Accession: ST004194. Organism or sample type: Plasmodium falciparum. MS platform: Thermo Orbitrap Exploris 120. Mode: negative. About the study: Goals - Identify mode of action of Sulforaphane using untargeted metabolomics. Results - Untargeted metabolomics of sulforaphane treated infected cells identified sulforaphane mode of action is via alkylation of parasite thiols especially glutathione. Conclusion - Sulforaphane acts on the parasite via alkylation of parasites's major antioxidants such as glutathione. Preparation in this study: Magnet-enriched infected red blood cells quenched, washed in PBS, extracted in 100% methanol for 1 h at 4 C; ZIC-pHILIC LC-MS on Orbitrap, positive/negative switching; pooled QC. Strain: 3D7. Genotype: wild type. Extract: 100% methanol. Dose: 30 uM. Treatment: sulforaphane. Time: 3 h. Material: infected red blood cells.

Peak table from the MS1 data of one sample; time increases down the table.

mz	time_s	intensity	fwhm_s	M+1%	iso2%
499.168	477	1.0e5	31	-	-
187.042	478	6.5e5	13	7	-
335.068	478	3.8e5	45	10	-
689.467	478	1.3e5	25	-	-
925.380	478	8.1e4	20	-	-
735.272	480	2.6e5	35	37	-
89.026	480	2.4e5	15	-	-
513.146	480	1.8e5	40	-	-
93.020	480	7.6e4	20	-	-
373.130	481	1.8e5	10	-	-
186.045	481	1.5e5	13	-	-
438.236	481	1.3e5	13	-	-
482.073	481	1.3e5	16	-	-
676.335	481	7.4e4	14	-	-
762.462	481	6.6e4	14	-	-
247.093	482	6.5e5	15	14	-
498.176	482	2.4e5	32	-	-
532.278	482	7.8e4	8	-	-
491.193	482	6.8e4	15	-	-
542.214	482	6.6e4	10	-	-
82.954	483	3.9e5	15	-	-
368.095	483	1.3e5	13	-	-
689.458	484	1.1e5	23	-	-
763.870	485	9.3e4	16	-	-
512.203	485	8.6e4	17	-	-
469.196	485	7.4e4	4	-	-
487.198	485	7.0e4	15	-	-
84.951	486	1.2e5	15	-	-
82.030	486	6.8e4	17	-	-
125.899	487	1.2e5	56	-	-
453.210	487	8.8e4	10	-	-
126.056	487	7.2e4	34	-	-
227.961	487	6.6e4	21	-	-
79.958	488	1.3e5	18	-	-
313.078	488	9.3e4	31	-	-
189.132	488	6.8e4	13	-	-
128.039	489	1.5e5	9	-	-
199.134	489	8.4e4	35	-	-
366.134	489	6.9e4	15	-	-
239.098	490	2.1e5	7	-	-
479.192	490	8.0e4	31	-	-
185.075	491	1.0e5	10	-	-
125.900	492	1.8e5	12	-	-
678.306	492	7.5e4	11	-	-
123.902	493	4.9e5	122	-	-
237.106	493	4.1e5	15	-	-
91.040	493	3.4e5	15	-	-
191.020	493	1.3e5	20	-	-
656.302	493	9.2e4	13	-	-
240.084	493	7.7e4	25	-	-
129.032	493	7.0e4	15	-	-
417.199	494	3.1e5	15	-	-
641.091	494	1.3e5	301	-	-
130.040	494	1.1e5	17	-	-
237.040	494	9.1e4	9	-	-
237.136	494	8.0e4	18	-	-
235.076	494	7.1e4	10	-	-
692.427	495	3.3e5	60	-	-
475.168	495	2.3e5	19	-	-
267.233	495	1.1e5	7	-	-
285.271	495	9.6e4	22	-	-
110.025	495	7.7e4	10	-	-
91.030	495	1.1e5	30	-	-
93.001	495	9.9e4	28	-	-
299.092	496	5.9e5	25	13	-
79.957	496	3.2e5	22	-	-
464.263	496	9.2e4	20	-	-
199.145	496	7.9e4	104	-	-
329.249	496	7.9e4	5	-	-
270.252	496	7.7e4	34	-	-
691.424	497	4.4e5	4	-	-
79.958	497	1.5e5	19	-	-
714.508	497	8.4e4	8	-	-
475.213	498	2.2e5	11	-	-
132.868	498	1.1e5	25	-	-
521.203	498	9.1e4	17	-	-
333.080	498	6.9e4	15	-	-
237.103	499	6.7e5	12	-	-
237.077	499	3.2e5	20	-	-
237.108	499	2.3e5	20	-	-
655.298	499	2.1e5	14	-	-
954.388	499	1.1e5	33	-	-
237.071	500	2.4e5	14	-	-
392.150	500	7.0e4	14	-	-
692.437	501	2.0e5	11	-	-
463.260	502	3.3e5	66	-	-
953.386	502	2.6e5	29	-	-
237.064	502	1.6e5	10	-	-
240.099	502	1.6e5	23	-	-
237.115	502	1.3e5	20	-	-
478.199	502	1.2e5	14	-	-
716.288	502	8.8e4	15	-	-
277.217	503	1.0e5	18	-	-
773.486	503	9.7e4	26	44	-
299.202	503	7.3e4	37	-	-
752.311	504	8.9e4	7	-	-
185.106	504	7.9e4	7	-	-
237.070	505	1.4e5	5	-	-
689.467	505	1.2e5	14	-	-
260.133	505	9.8e4	12	-	-
173.082	505	8.7e4	65	-	-
689.459	505	7.6e4	6	-	-
237.148	505	7.5e4	7	-	-
375.652	505	6.6e4	10	-	-
371.066	505	7.8e4	43	-	-
237.065	505	7.7e4	6	-	-
373.173	506	1.2e5	18	-	-
352.064	506	9.6e4	17	-	-
93.020	506	7.2e4	6	-	-
554.250	506	6.7e4	6	-	-
441.166	508	7.1e5	13	-	-
384.145	509	2.6e5	10	17	-
568.266	509	7.5e4	13	-	-
735.273	510	3.1e5	12	-	-
611.272	510	1.9e5	16	24	-
423.093	510	9.1e4	16	-	-
155.010	510	7.8e4	12	-	-
544.175	511	2.2e5	16	-	-
267.073	511	2.0e5	14	-	-
924.377	511	1.6e5	16	48	-
450.175	511	1.4e5	15	-	-
721.204	511	1.3e5	13	30	-
499.100	511	1.1e5	17	-	-
442.170	511	1.1e5	14	-	-
737.199	511	8.4e4	10	-	-
499.168	511	7.5e4	17	-	-
471.177	512	1.6e5	31	-	-
512.203	512	1.4e5	10	-	-
686.278	512	1.4e5	12	31	-
505.172	512	8.2e4	15	-	-
570.245	512	8.1e4	14	-	-
265.050	512	7.4e4	14	-	-
74.025	513	1.8e5	25	-	-
592.269	513	1.2e5	7	-	-
708.261	513	8.2e4	7	-	-
689.458	513	8.0e4	8	-	-
93.020	513	7.7e4	6	-	-
275.047	513	7.7e4	10	-	-
259.073	514	4.8e5	12	10	-
534.235	514	1.5e5	9	-	-
101.734	514	1.1e5	12	-	-
116.035	515	1.8e5	22	-	-
143.916	515	1.3e5	15	-	-
483.213	515	9.4e4	6	-	-
354.170	515	6.7e4	9	-	-
411.057	516	1.7e5	11	-	-
203.067	516	1.7e5	15	-	-
305.081	516	8.8e4	15	-	-
267.066	516	8.5e4	18	-	-
190.583	516	8.2e4	16	-	-
296.136	516	1.5e5	14	-	-
98.025	516	1.3e5	56	-	-
316.151	516	1.2e5	17	-	-
426.135	516	1.1e5	10	-	-
139.007	516	7.4e4	12	-	-
404.155	517	1.1e5	9	-	-
593.261	517	8.8e4	9	-	-
389.270	517	8.7e4	32	-	-
784.150	518	2.6e5	15	33	-
399.250	518	2.0e5	21	22	-
306.219	521	7.7e4	32	-	-
796.436	521	7.2e4	22	-	-
713.474	522	5.2e5	21	-	-
598.382	522	2.9e5	13	41	-
863.566	522	1.7e5	33	-	-
225.099	522	9.1e4	16	-	-
618.391	522	8.1e4	18	-	-
410.168	522	7.4e4	14	-	-
531.255	522	7.1e4	26	-	-
164.035	523	1.5e5	31	-	-
533.253	523	8.1e4	25	-	-
503.352	523	7.6e4	21	-	-
489.312	523	7.1e4	20	-	-
396.189	523	6.5e4	13	-	-
377.142	524	2.0e5	17	-	-
206.047	524	1.2e5	17	-	-
286.079	524	1.2e5	27	-	-
970.708	524	1.2e5	24	-	-
577.771	524	1.1e5	16	54	-
144.030	525	3.8e5	15	-	-
717.485	525	1.7e5	28	-	-
353.158	525	1.4e5	16	-	-
227.104	525	1.2e5	21	-	-
368.095	525	1.1e5	13	-	-
227.092	525	7.5e4	30	-	-
126.020	526	2.1e5	16	-	-
308.057	526	1.4e5	16	-	-
745.513	526	1.0e5	16	48	-
473.311	526	8.5e4	14	-	-
453.336	527	1.7e5	22	-	-
81.059	527	1.6e5	24	-	-
127.076	527	1.3e5	16	-	-
82.616	527	9.8e4	23	-	-
771.568	527	9.5e4	23	-	-
172.958	527	7.4e4	18	-	-
861.550	527	7.2e4	34	-	-
437.168	527	4.3e5	15	23	-
623.403	527	4.0e5	15	36	-
596.367	527	1.8e5	14	32	-
597.387	527	1.5e5	23	-	-
